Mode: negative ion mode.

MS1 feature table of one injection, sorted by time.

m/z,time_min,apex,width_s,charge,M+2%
117.928,9.50,2.8e1,5,-,-
183.021,9.50,1.1e1,5,-,-
170.878,9.50,6.7e0,4,-,-
103.924,9.51,1.9e1,8,-,-
178.984,9.51,1.5e1,7,-,-
218.988,9.51,6.3e0,4,-,-
144.925,9.52,3.4e1,9,-,-
102.950,9.53,3.8e1,16,-,-
125.875,9.54,1.1e1,6,-,-
137.011,9.56,4.3e1,96,-,-
145.933,9.56,2.3e1,11,-,-
117.932,9.56,3.8e1,35,-,-
135.904,9.56,8.3e0,4,-,-
134.897,9.57,1.6e1,9,-,-
112.985,9.57,9.1e0,6,-,-
187.984,9.57,7.1e0,4,-,-
127.939,9.58,8.1e0,4,-,-
103.921,9.59,1.7e1,5,-,-
151.926,9.61,4.1e0,4,-,-
114.942,9.61,1.9e1,4,-,-
118.996,9.61,9.9e0,18,-,-
113.933,9.61,6.1e0,3,-,-
143.989,9.61,5.1e0,3,-,-
174.875,9.62,1.9e1,4,-,-
352.859,9.62,1.4e1,7,-,-
110.950,9.62,6.1e0,3,-,-
125.932,9.63,3.7e1,17,-,-
144.923,9.65,2.9e1,4,-,-
174.878,9.65,2.2e1,3,-,-
119.915,9.66,6.1e0,7,-,-
127.873,9.66,5.1e0,6,-,-
127.879,9.67,4.1e0,6,-,-
145.931,9.67,2.2e1,5,-,-
144.928,9.69,3.4e1,6,-,-
218.877,9.69,1.5e1,4,-,-
137.011,9.70,4.3e1,28,-,-
173.873,9.70,2.3e1,11,-,-
103.922,9.70,1.6e1,2,-,-
171.935,9.70,6.1e0,7,-,-
137.903,9.70,5.5e0,3,-,-
145.936,9.71,2.5e1,7,-,-
134.992,9.71,1.4e1,4,-,-
178.981,9.71,1.0e1,6,-,-
112.987,9.71,9.1e0,7,-,-
206.979,9.72,2.2e1,4,-,-
125.878,9.72,8.6e0,5,-,-
104.928,9.72,7.1e0,5,-,-
109.946,9.72,5.1e0,6,-,-
162.982,9.73,1.7e1,5,-,-
134.987,9.73,1.7e1,4,-,-
187.854,9.73,1.4e1,8,-,-
168.991,9.73,1.0e1,12,-,-
216.856,9.74,8.6e0,5,-,-
136.898,9.76,7.1e0,6,-,-
201.861,9.76,4.1e0,4,-,-
134.897,9.77,1.6e1,5,-,-
118.997,9.77,1.6e1,3,-,-
112.984,9.78,7.1e0,4,-,-
102.952,9.78,3.7e1,26,-,-
144.924,9.78,2.9e1,3,-,-
146.941,9.78,2.3e1,14,-,-
162.990,9.78,1.8e1,7,-,-
228.801,9.79,5.1e0,4,-,-
118.937,9.80,1.3e1,5,-,-
136.898,9.81,7.1e0,6,-,-
206.972,9.82,2.6e1,5,-,-
190.927,9.82,1.2e1,5,-,-
249.191,9.83,1.9e1,3,-,-
127.873,9.83,6.1e0,3,-,-
395.242,9.83,7.1e0,3,-,-
113.925,9.83,6.1e0,7,-,-
379.781,9.83,5.1e0,3,-,-
531.286,9.84,2.6e1,9,-,-
206.979,9.85,3.2e1,3,-,-
352.863,9.85,9.1e0,3,-,-
174.877,9.86,2.2e1,6,-,-
368.976,9.87,3.5e1,13,-,-
145.934,9.87,2.4e1,7,-,-
189.864,9.87,1.0e1,7,-,-
199.859,9.88,1.9e1,3,-,-
178.982,9.88,1.1e1,7,-,-
154.945,9.89,9.1e0,6,-,-
287.784,9.89,9.1e0,6,-,-
135.906,9.89,5.2e0,6,-,-
178.859,9.89,4.1e0,5,-,-
117.932,9.89,3.9e1,27,-,-
172.871,9.89,1.5e1,6,-,-
118.928,9.89,1.2e1,4,-,-
173.933,9.89,9.3e0,5,-,-
117.929,9.91,2.7e1,5,-,-
485.280,9.91,2.6e1,14,-,-
378.779,9.91,8.6e0,6,-,-
183.018,9.92,1.9e1,5,-,-
110.949,9.92,5.1e0,6,-,-
145.931,9.94,2.6e1,10,-,-
200.865,9.94,1.1e1,6,-,-
187.983,9.95,7.1e0,4,-,-
135.898,9.96,8.1e0,6,-,-
160.908,9.98,6.1e0,4,-,-
215.881,9.98,5.1e0,4,-,-
173.875,9.99,2.2e1,14,-,-
114.935,9.99,1.6e1,4,-,-
134.896,9.99,1.6e1,6,-,-
190.930,9.99,1.3e1,8,-,-
630.195,9.99,5.1e0,4,-,-
127.873,9.99,5.1e0,3,-,-
134.993,10.00,1.1e1,7,-,-
144.924,10.01,4.0e1,7,-,-
272.799,10.01,1.3e1,3,-,-
145.932,10.04,2.1e1,5,-,-
134.989,10.04,1.4e1,9,-,-
262.861,10.05,1.1e1,3,-,-
127.875,10.05,1.0e1,4,-,-
722.367,10.05,1.4e1,3,-,-
183.019,10.05,1.3e1,4,-,-
178.982,10.05,1.3e1,6,-,-
126.935,10.05,8.1e0,7,-,-
172.863,10.06,1.1e1,5,-,-
675.353,10.07,3.6e1,6,-,-
134.896,10.07,1.5e1,7,-,-
135.904,10.08,8.1e0,5,-,-
206.979,10.10,3.4e1,9,-,-
103.921,10.11,1.7e1,20,-,-
183.015,10.11,1.4e1,12,-,-
104.933,10.11,6.1e0,6,-,-
127.868,10.11,5.1e0,5,-,-
101.939,10.12,1.9e1,11,-,-
118.931,10.12,1.5e1,6,-,-
127.935,10.12,7.1e0,3,-,-
531.286,10.13,2.1e1,11,-,-
118.997,10.13,8.1e0,8,-,-
155.870,10.13,5.1e0,6,-,-
112.986,10.14,1.6e1,7,-,-
174.880,10.14,1.6e1,3,-,-
175.877,10.14,7.1e0,6,-,-
216.859,10.15,2.2e1,4,-,-
136.897,10.15,8.1e0,6,-,-
114.938,10.16,2.0e1,15,-,-
162.984,10.16,1.6e1,12,-,-
125.931,10.17,3.4e1,36,-,-
676.371,10.17,1.9e1,4,-,-
171.932,10.17,1.0e1,4,-,-
125.873,10.17,9.1e0,4,-,-
118.935,10.18,1.3e1,16,-,-
199.861,10.18,1.2e1,3,-,-
216.864,10.19,1.4e1,4,-,-
187.980,10.19,8.1e0,5,-,-
146.940,10.21,2.0e1,7,-,-
190.932,10.21,1.2e1,5,-,-
135.903,10.22,9.6e0,7,-,-
118.994,10.22,8.8e0,6,-,-
485.277,10.24,2.4e1,15,-,-
531.280,10.24,2.0e1,6,-,-
103.920,10.24,1.1e1,4,-,-
137.011,10.25,3.8e1,70,-,-
199.854,10.25,1.7e1,5,-,-
134.985,10.25,8.1e0,4,-,-
103.922,10.26,1.7e1,7,-,-
114.935,10.26,1.7e1,4,-,-
104.926,10.26,4.1e0,3,-,-
102.949,10.27,3.6e1,8,-,-
173.878,10.27,2.1e1,5,-,-
272.792,10.27,1.8e1,4,-,-
200.863,10.27,1.6e1,5,-,-
136.897,10.27,8.1e0,4,-,-
767.399,10.27,6.1e0,4,-,-
178.977,10.28,8.1e0,4,-,-
218.872,10.29,1.2e1,3,-,-
171.928,10.29,9.1e0,7,-,-
532.297,10.29,6.1e0,8,-,-
117.933,10.31,3.0e1,5,-,-
114.941,10.31,2.0e1,3,-,-
721.367,10.32,2.6e1,5,-,-
160.915,10.33,4.1e0,3,-,-
145.933,10.33,2.3e1,20,-,-
173.874,10.33,2.2e1,25,-,-
162.985,10.33,1.7e1,16,-,-
262.870,10.33,9.9e0,3,-,-
125.893,10.33,8.1e0,4,-,-
113.931,10.34,1.0e1,8,-,-
178.981,10.34,1.0e1,4,-,-
225.906,10.34,8.1e0,4,-,-
112.987,10.35,9.1e0,5,-,-
122.898,10.35,6.1e0,10,-,-
134.897,10.36,1.6e1,13,-,-
486.288,10.36,5.1e0,5,-,-
262.859,10.38,1.3e1,7,-,-
352.857,10.38,7.1e0,4,-,-
378.783,10.38,5.4e0,6,-,-
117.930,10.42,4.7e1,23,-,-
154.949,10.42,5.1e0,4,-,-
198.877,10.43,7.1e0,3,-,-
146.940,10.44,2.5e1,8,-,-
172.872,10.44,1.4e1,6,-,-
190.935,10.44,1.1e1,4,-,-
126.935,10.44,7.1e0,4,-,-
206.976,10.45,2.4e1,8,-,-
136.892,10.45,1.0e1,5,-,-
112.987,10.45,1.0e1,14,-,-
405.271,10.46,5.1e0,4,-,-
